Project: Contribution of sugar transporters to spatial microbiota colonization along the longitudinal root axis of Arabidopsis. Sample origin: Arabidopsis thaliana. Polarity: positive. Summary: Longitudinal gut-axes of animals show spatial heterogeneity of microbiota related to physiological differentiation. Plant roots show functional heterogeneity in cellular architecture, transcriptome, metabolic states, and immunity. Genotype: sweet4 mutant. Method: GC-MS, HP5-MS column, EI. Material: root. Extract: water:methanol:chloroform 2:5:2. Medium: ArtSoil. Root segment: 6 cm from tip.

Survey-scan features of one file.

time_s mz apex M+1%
715 176.9 1.9e3 -
715 141.0 1.8e3 -
715 244.0 1.4e3 -
716 118.0 3.4e3 -
716 233.0 1.7e3 -
716 231.1 2.9e3 -
716 191.0 4.1e3 23
716 393.1 1.5e3 -
716 144.0 1.4e3 -
716 177.0 1.4e3 -
716 234.1 8.3e3 22
716 71.1 5.2e3 -
716 157.0 2.0e3 -
716 221.0 1.9e3 -
716 243.0 1.3e3 -
717 218.1 3.3e3 -
717 217.1 6.7e3 -
717 219.0 1.3e3 -
717 299.0 1.5e3 -
717 373.0 1.5e3 33
718 155.0 2.1e3 -
718 125.0 1.5e3 -
719 283.0 2.4e3 26
719 227.0 2.2e3 -
719 211.9 1.3e3 -
720 211.0 5.9e3 -
720 66.9 2.0e3 -
721 157.0 2.8e3 -
722 156.0 6.1e3 -
722 327.1 3.2e3 31
722 254.0 2.0e3 -
723 179.0 1.6e3 -
724 244.0 2.0e3 -
724 310.1 1.3e3 -
724 295.1 1.6e3 -
725 217.1 6.2e3 23
727 159.0 1.9e3 -
727 216.1 1.6e3 -
728 188.1 2.1e3 -
728 142.1 5.0e3 -
728 70.0 2.7e3 -
730 174.0 2.7e3 -
730 155.0 1.3e3 -
730 129.0 1.1e4 -
730 203.1 2.4e3 -
730 85.0 2.3e3 -
730 83.0 1.5e3 -
730 214.0 1.5e3 -
730 321.1 1.4e3 -
731 100.0 9.4e3 -
731 218.1 9.3e3 26
731 204.1 6.6e3 25
731 140.0 3.3e3 -
731 221.0 3.0e3 25
731 113.0 2.6e3 -
731 114.0 2.5e3 -
731 320.1 2.2e3 -
731 202.0 1.8e3 -
731 172.0 1.5e3 -
731 189.0 1.3e3 -
731 363.2 5.7e3 36
731 258.1 5.2e3 26
731 245.1 3.1e3 -
731 101.0 2.8e3 -
731 274.1 2.6e3 28
731 217.1 4.1e3 -
733 193.0 3.2e3 20
733 262.1 5.3e3 27
733 267.0 4.6e3 31
733 223.1 3.9e3 24
733 282.0 1.5e3 -
735 217.1 3.1e3 -
735 116.0 2.1e3 -
735 204.0 1.4e3 -
736 83.1 1.1e4 -
736 192.1 8.9e3 -
736 82.1 8.5e3 -
736 94.1 7.5e3 -
736 81.0 6.5e3 -
736 62.0 3.9e3 -
736 68.1 3.1e3 -
736 145.0 2.0e3 -
736 121.1 1.7e3 -
737 134.0 8.8e3 -
737 108.1 8.1e3 -
737 80.0 6.1e3 -
737 136.1 5.7e3 19
737 122.1 5.0e3 -
737 170.0 4.9e3 -
737 95.1 4.6e3 -
737 93.0 4.2e3 -
737 91.0 2.9e3 -
737 63.0 2.5e3 -
737 97.1 7.8e3 -
737 109.0 3.5e3 -
737 119.0 2.1e3 -
737 67.0 5.0e3 -
737 98.0 1.4e3 -
738 231.1 2.9e3 -
738 216.0 1.3e3 -
740 188.0 2.7e3 -
741 86.0 2.6e3 -
741 333.1 1.8e3 34
741 175.1 3.6e3 -
741 204.0 2.8e3 -
741 89.0 2.4e3 -
741 176.0 1.6e3 -
741 197.0 2.3e3 -
741 286.1 1.7e3 -
742 285.0 1.6e3 -
742 397.2 7.1e3 27
742 377.1 5.2e3 25
742 84.0 2.4e3 -
743 129.0 4.7e3 -
743 257.2 1.1e4 23
743 132.0 5.7e3 -
743 145.0 2.5e3 -
744 211.0 2.3e3 17
746 214.1 2.7e3 -
747 323.1 1.6e3 -
748 341.0 1.6e3 36
748 403.1 1.5e3 39
748 221.1 5.2e3 26
748 327.0 2.2e3 -
748 326.1 4.4e3 -
748 414.1 1.5e3 -
749 271.0 2.4e3 22
749 282.0 1.4e3 -
750 355.1 9.3e3 36
750 281.0 3.5e3 -
750 401.0 2.5e3 38
750 189.0 1.9e3 -
750 245.1 8.4e3 24
750 231.1 3.1e3 -
750 205.0 1.7e3 -
750 157.0 1.3e3 -
753 217.1 2.8e3 -
753 243.1 1.9e3 -
758 307.1 3.1e3 -
758 275.1 1.7e3 22
758 217.1 8.9e3 -
759 205.0 1.7e3 -
759 245.1 4.0e3 -
760 84.0 1.8e3 -
760 98.0 1.6e3 -
760 363.1 1.3e3 27
760 74.0 1.0e4 -
760 218.1 9.3e3 -
760 100.0 8.7e3 -
760 133.0 8.4e3 -
760 202.0 8.4e3 -
760 258.1 6.3e3 -
760 115.0 4.9e3 -
760 142.0 4.8e3 -
760 213.1 3.7e3 -
760 190.0 3.7e3 -
760 216.1 2.9e3 -
760 219.1 2.7e3 -
760 143.0 2.5e3 -
760 259.0 2.2e3 -
760 172.0 2.0e3 -
760 335.1 1.6e3 -
760 169.0 1.4e3 -
760 220.0 1.4e3 -
760 125.0 1.3e3 -
760 159.0 5.8e3 -
760 189.1 5.1e3 -
760 215.1 3.8e3 -
760 118.0 3.6e3 -
760 305.1 3.4e3 -
760 128.0 3.0e3 -
760 243.0 2.9e3 -
760 204.0 2.9e3 -
760 114.0 2.8e3 -
760 129.0 2.7e3 -
760 348.2 2.6e3 -
760 333.1 2.5e3 36
760 246.1 2.4e3 -
760 203.0 2.3e3 -
760 102.0 2.1e3 -
760 144.0 2.0e3 -
760 214.0 1.4e3 -
760 155.0 1.4e3 -
760 160.0 1.3e3 -
760 103.0 7.7e3 -
760 191.0 2.3e3 -
760 336.1 1.8e3 33
760 154.0 1.3e3 -
761 271.0 4.5e3 24
761 221.0 1.9e3 -
761 174.0 1.3e3 -
761 408.2 2.2e3 -
761 451.1 3.2e3 32
764 197.0 1.6e3 -
765 174.1 4.3e3 -
769 233.0 1.9e3 -
769 307.1 1.2e4 29
769 189.0 5.1e3 22
769 205.1 3.0e3 -
769 277.1 2.9e3 30
769 160.0 2.5e3 -
770 187.0 2.0e3 -
770 169.0 1.8e3 -
770 303.1 1.6e3 31
770 204.0 3.4e3 -
770 239.0 1.6e3 18
770 416.1 1.3e3 38
771 84.0 5.6e3 -
771 157.1 5.4e3 -
771 83.0 5.3e3 -
771 90.1 5.0e3 -
771 229.1 3.7e3 -
771 158.0 3.4e3 -
771 139.0 1.9e3 -
771 230.1 1.7e3 -
771 231.0 1.6e3 -
771 144.0 1.5e3 -
771 258.0 1.3e3 -
772 220.1 2.7e3 -
772 243.1 2.2e3 -
772 275.1 2.1e3 -
772 172.0 1.4e3 -
772 140.0 1.3e3 -
774 166.0 3.5e3 -
774 224.0 2.3e3 -
774 85.0 3.0e3 -
774 181.1 2.3e3 -
774 255.0 2.0e3 -
774 240.0 1.4e3 -
774 128.0 4.4e3 -
774 116.0 3.9e3 -
774 279.1 2.2e3 27
774 232.1 1.7e3 -
774 109.0 1.5e3 -
774 110.0 2.1e3 -
775 292.2 1.1e4 25
775 129.0 9.6e3 -
775 221.1 5.5e3 23
775 306.1 3.2e3 -
775 145.0 3.0e3 -
775 261.1 2.0e3 30
775 205.0 1.6e3 -
775 203.0 1.5e3 -
775 307.1 1.5e3 -
775 171.0 1.3e3 -
775 259.0 1.3e3 -
775 288.0 2.6e3 33
775 165.0 2.4e3 -
775 275.1 4.0e3 -
775 219.1 1.6e3 -
775 276.1 1.5e3 -
777 231.1 4.0e3 -
777 95.0 2.1e3 -
777 348.1 1.8e3 35
777 179.1 2.6e3 -
777 82.0 2.4e3 -
777 180.1 2.3e3 -
777 111.1 2.2e3 -
777 138.1 1.4e3 -
777 466.1 1.4e3 39
778 321.1 7.0e3 33
778 161.0 3.5e3 -
778 96.0 2.7e3 -
778 137.1 2.7e3 -
778 81.0 2.2e3 -
778 109.0 2.1e3 -
778 190.0 1.9e3 -
778 143.0 1.9e3 -
778 274.1 1.7e3 -
778 233.0 1.5e3 -
778 394.1 1.3e3 -
778 277.1 1.0e4 30
778 83.1 4.3e3 -
778 123.1 3.6e3 -
778 305.1 2.7e3 -
778 151.0 1.7e3 -
778 125.1 1.5e3 -
778 162.0 1.3e3 -
778 189.0 7.7e3 -
778 84.1 7.0e3 -
778 156.1 4.2e3 -
778 102.0 2.7e3 -
778 259.1 2.3e3 -
778 293.1 1.7e3 -
778 362.2 1.3e3 34
778 66.9 2.2e3 -
778 230.0 2.0e3 -
778 245.1 2.2e3 -
778 204.0 2.0e3 -
779 257.0 1.4e3 -
779 255.0 3.0e3 -
779 232.1 1.7e3 -
779 345.1 3.7e3 34
780 307.1 2.3e3 -
780 319.1 2.1e3 -
781 138.9 2.2e3 -
781 113.1 1.1e4 -
781 114.1 9.3e3 -
781 86.0 4.5e3 -
781 84.1 3.4e3 -
781 98.0 3.0e3 -
781 267.0 2.9e3 -
781 224.0 2.0e3 26
781 236.0 1.9e3 25
781 252.0 1.6e3 -
781 112.0 1.5e3 -
782 272.1 2.2e3 -
782 101.0 5.0e3 -
782 142.0 2.8e3 -
782 133.0 9.0e3 -
782 143.0 5.9e3 -
782 155.0 3.6e3 -
782 171.0 2.9e3 -
782 85.0 2.5e3 -
782 169.0 1.7e3 -
782 145.0 1.7e3 -
782 177.0 1.6e3 -
782 183.0 1.3e3 -
782 103.0 9.9e3 -
782 117.0 7.1e3 -
782 243.1 5.8e3 27
782 161.0 4.0e3 15
782 190.0 3.3e3 -
782 81.0 3.2e3 -
782 116.0 2.9e3 -
782 317.1 2.2e3 32
782 231.1 1.9e3 -
782 245.0 1.9e3 -
782 332.1 1.7e3 -
782 159.0 1.5e3 -
782 261.0 1.4e3 -
782 273.0 1.3e3 -
782 260.1 4.0e3 -
782 104.0 1.7e3 -
783 157.0 2.7e3 -
783 70.0 3.7e3 -
784 242.2 8.3e3 -
784 295.1 4.4e3 -
784 207.0 7.5e3 23
784 281.0 4.0e3 26
784 222.0 3.5e3 -
784 223.0 1.9e3 -
785 369.1 2.2e3 37
785 341.0 1.8e3 -
785 296.0 1.5e3 -
785 319.1 1.3e3 -
787 159.0 1.4e3 -
788 197.1 2.4e3 20
790 71.1 1.4e3 -
791 416.2 1.8e3 -
792 430.1 1.6e3 37
793 299.0 2.0e3 33
795 305.1 3.5e3 -
795 230.1 2.5e3 -
795 83.0 1.7e3 -
795 227.1 9.8e3 -
795 306.1 5.7e3 -
795 175.0 3.9e3 -
795 228.1 3.2e3 -
795 222.0 1.8e3 -
795 317.1 1.1e4 35
795 157.0 1.1e4 20
795 89.0 9.6e3 -
795 229.1 8.3e3 -
795 118.0 6.7e3 -
795 422.2 5.0e3 42
795 291.1 4.8e3 -
795 115.0 3.8e3 -
795 119.0 3.7e3 -
795 135.0 3.0e3 -
795 163.0 2.7e3 19
795 177.0 2.6e3 21
795 188.1 2.5e3 -
795 292.1 2.1e3 -
795 395.2 1.9e3 -
795 231.0 1.9e3 -
795 271.2 1.7e3 -
795 201.0 1.5e3 -
796 116.0 1.0e4 -
796 143.0 4.4e3 -
796 93.0 4.1e3 -
796 145.1 3.8e3 -
796 160.1 3.8e3 -
796 153.0 3.1e3 -
796 87.0 3.0e3 -
796 113.0 2.9e3 -
796 161.1 2.7e3 -
796 170.0 2.1e3 -
796 140.0 1.7e3 -
796 81.0 1.7e3 -
796 98.0 1.6e3 -
796 151.0 1.3e3 -
796 91.0 3.9e3 -
796 90.0 2.5e3 -
796 114.0 2.4e3 -
796 144.0 2.1e3 -
796 65.0 1.3e3 -
796 154.0 8.5e3 -
796 100.0 6.9e3 -
796 185.1 4.3e3 -
